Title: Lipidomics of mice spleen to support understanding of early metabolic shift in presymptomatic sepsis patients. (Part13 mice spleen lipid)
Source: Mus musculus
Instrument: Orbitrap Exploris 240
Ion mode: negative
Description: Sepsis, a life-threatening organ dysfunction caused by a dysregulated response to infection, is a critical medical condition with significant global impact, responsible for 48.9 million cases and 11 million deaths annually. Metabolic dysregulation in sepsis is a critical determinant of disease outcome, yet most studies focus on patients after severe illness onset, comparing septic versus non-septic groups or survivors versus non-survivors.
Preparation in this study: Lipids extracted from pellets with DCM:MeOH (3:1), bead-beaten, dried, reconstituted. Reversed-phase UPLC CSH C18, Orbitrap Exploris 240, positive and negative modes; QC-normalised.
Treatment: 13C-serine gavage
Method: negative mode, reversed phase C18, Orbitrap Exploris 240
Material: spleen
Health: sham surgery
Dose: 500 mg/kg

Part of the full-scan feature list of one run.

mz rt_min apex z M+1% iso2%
378.918 4.77 2.2e5 - - -
243.053 4.77 2.0e5 - - -
638.833 4.77 1.8e5 - - -
847.207 4.77 1.6e5 - - -
929.067 4.77 1.2e5 - - -
915.191 4.78 3.3e5 1 73 -
783.186 4.78 2.6e5 - - -
570.846 4.78 2.3e5 - - -
952.095 4.78 1.9e5 - - -
924.143 4.79 3.2e5 - - -
889.173 4.79 2.2e5 1 84 -
847.087 4.79 2.0e5 - - -
942.068 4.80 5.5e5 - - -
944.067 4.80 4.3e5 1 82 52
918.169 4.80 2.1e5 - - -
880.061 4.81 3.0e5 1 82 -
890.092 4.81 2.0e5 - - -
960.072 4.81 1.6e5 - - -
916.090 4.81 1.5e5 - - -
962.070 4.81 1.1e5 - - -
918.032 4.82 6.6e5 1 74 -
905.062 4.82 5.3e5 1 76 92
909.059 4.82 2.5e5 - - -
899.080 4.82 1.3e5 - - -
941.038 4.82 1.3e5 - - -
937.092 4.82 1.2e5 - - -
928.066 4.82 1.1e5 - - -
695.129 4.86 2.0e5 1 47 31
704.025 4.88 1.3e5 1 51 105
869.009 4.91 1.6e5 - - -
877.113 4.92 4.2e5 1 79 80
871.008 4.92 2.0e5 1 55 44
965.989 4.92 1.7e5 1 61 54
920.167 4.92 1.2e5 1 47 -
963.990 4.92 1.2e5 1 86 -
203.074 4.92 1.2e5 - - -
903.980 4.93 6.4e5 1 78 -
857.131 4.93 5.9e5 1 84 55
779.115 4.93 5.2e5 1 67 79
934.066 4.93 3.3e5 1 85 61
